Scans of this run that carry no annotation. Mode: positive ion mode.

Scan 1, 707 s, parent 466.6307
Peak m/z:
151.1381 158.0987 190.1961 249.3008 287.2970 293.1661 308.7707 352.2204 464.3936 464.4364
Intensity:
81 88 78 77 100 95 77 90 79 89

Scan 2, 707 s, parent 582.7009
Peak m/z:
102.1247 124.1131 284.3495 298.3690 311.3554 311.3872 312.3622 520.6881 579.6482 582.7016
Intensity:
15 18 18 93 33 16 21 17 19 100

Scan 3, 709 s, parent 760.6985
Peak m/z:
111.1091 124.0992 184.1003 185.1037 281.2173 386.3652 641.5892 641.6266 757.7621 758.7520
Intensity:
8 8 100 12 7 8 9 13 7 8

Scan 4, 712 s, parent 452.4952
Peak m/z:
186.1354 189.0786 228.2385 256.2789 274.0864 284.2960 376.0895 380.4117 404.3211 452.4929
Intensity:
10 11 13 14 12 19 10 11 11 100

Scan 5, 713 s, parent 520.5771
Peak m/z:
124.0919 210.2229 225.2201 268.2945 270.0127 270.2761 286.3086 350.9810 506.5756 518.5268
Intensity:
29 28 33 34 27 44 26 35 32 100

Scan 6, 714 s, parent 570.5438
Peak m/z:
121.1029 177.1158 254.2899 283.2554 283.3204 300.2951 311.2917 312.2934 565.8713 570.5455
Intensity:
16 18 23 38 18 16 100 59 16 47

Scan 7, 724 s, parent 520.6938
Peak m/z:
124.1150 189.1676 209.1964 250.3012 256.3169 270.3292 298.3729 474.4964 502.6045 520.6882
Intensity:
54 33 32 33 94 45 49 38 31 100

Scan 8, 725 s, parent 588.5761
Peak m/z:
121.1100 124.0946 246.9510 251.2240 259.7677 300.2115 387.2050 461.2536 586.6179 588.5744
Intensity:
11 10 14 10 13 13 12 10 26 100

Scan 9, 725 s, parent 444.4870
Peak m/z:
123.0472 132.1168 133.1148 149.1454 185.1038 273.1156 291.2214 309.1529 442.4037 444.4900
Intensity:
10 11 10 9 9 9 11 12 11 100

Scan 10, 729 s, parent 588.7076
Peak m/z:
144.1138 167.1536 216.2055 291.3210 315.2895 335.3350 545.5195 585.7178 586.7648 588.7100
Intensity:
2 3 2 3 3 3 2 6 3 100

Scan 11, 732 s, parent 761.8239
Peak m/z:
164.8846 172.9769 184.1282 186.1354 494.7144 495.7128 619.7292 741.8971 757.9064 759.9058
Intensity:
6 7 100 6 15 6 6 6 6 13

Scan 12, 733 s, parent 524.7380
Peak m/z:
149.0081 207.1918 274.9669 281.0196 301.2164 506.7215 508.6914 521.7408 522.7493 524.7386
Intensity:
5 5 5 6 5 17 6 16 43 100

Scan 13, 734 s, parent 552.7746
Peak m/z:
265.1919 300.2855 465.6672 492.6986 494.7068 511.7194 521.7429 534.7244 550.7507 552.7762
Intensity:
31 33 58 58 48 42 32 64 34 100

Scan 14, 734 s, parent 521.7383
Peak m/z:
95.1214 123.1555 157.0619 168.1282 216.9888 305.3016 416.3391 464.6645 507.6920 521.7388
Intensity:
18 19 23 16 20 21 21 18 24 100

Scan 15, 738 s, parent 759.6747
Peak m/z:
124.9992 149.1293 184.0726 231.0989 280.1301 385.2149 485.5179 494.5625 495.5731 759.6799
Intensity:
10 12 100 11 11 12 13 19 11 41

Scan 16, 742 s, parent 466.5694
Peak m/z:
134.0190 135.1444 140.1634 146.1785 185.1859 242.2847 294.1827 360.9932 446.7949 466.5691
Intensity:
7 7 7 6 8 10 8 8 7 100

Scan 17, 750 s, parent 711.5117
Peak m/z:
124.0867 167.0673 286.3118 293.2245 323.3672 361.3267 373.2385 641.7131 643.5240 644.5394
Intensity:
16 13 12 12 13 14 12 12 100 23

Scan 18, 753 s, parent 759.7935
Peak m/z:
128.1021 184.1007 207.0588 225.1469 293.2181 505.5175 572.0040 697.5584 757.7905 759.7833
Intensity:
11 100 9 11 8 8 10 10 15 10

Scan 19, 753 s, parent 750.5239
Peak m/z:
161.1095 177.1387 434.3293 606.6462 617.6270 709.4916 710.4915 711.4886 712.5067 747.6189
Intensity:
13 14 13 22 18 100 64 85 36 14

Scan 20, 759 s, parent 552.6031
Peak m/z:
254.2844 256.2605 268.2933 282.3147 283.3199 299.3094 506.5653 511.5512 535.5851 550.5845
Intensity:
46 14 26 100 25 17 15 18 15 24

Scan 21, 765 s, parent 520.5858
Peak m/z:
124.0854 178.9688 259.2411 264.2676 268.2982 282.3222 400.2973 506.5181 518.4789 520.5837
Intensity:
38 32 33 51 40 38 29 43 34 100

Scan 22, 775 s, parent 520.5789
Peak m/z:
124.0873 239.2290 254.2846 268.3007 282.3135 362.1559 416.4464 506.5611 518.5509 520.5833
Intensity:
36 35 53 60 54 33 39 34 33 100

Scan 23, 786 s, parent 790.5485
Peak m/z:
139.0992 184.0731 185.0779 424.7414 605.5482 787.6020 787.6661 788.5693 788.6129 790.5419
Intensity:
4 100 6 4 26 6 5 4 6 11

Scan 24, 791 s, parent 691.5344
Peak m/z:
71.0809 184.0724 216.9247 490.1325 547.4856 550.5181 551.5170 551.6502 552.5331 552.9208
Intensity:
14 10 11 11 12 100 33 11 15 10

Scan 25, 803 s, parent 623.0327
Peak m/z:
205.0432 376.0599 378.7283 407.7948 449.7745 477.9832 538.9377 540.0082 541.0302 623.0320
Intensity:
23 24 26 29 27 23 25 44 25 100

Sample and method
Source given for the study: Pseudomonas aeruginosa group
Acquired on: maXis
Health: cystic fibrosis
Material: sputum culture in artificial CF medium
Setting: pH 5.5
Study: WinCF pH Experiments
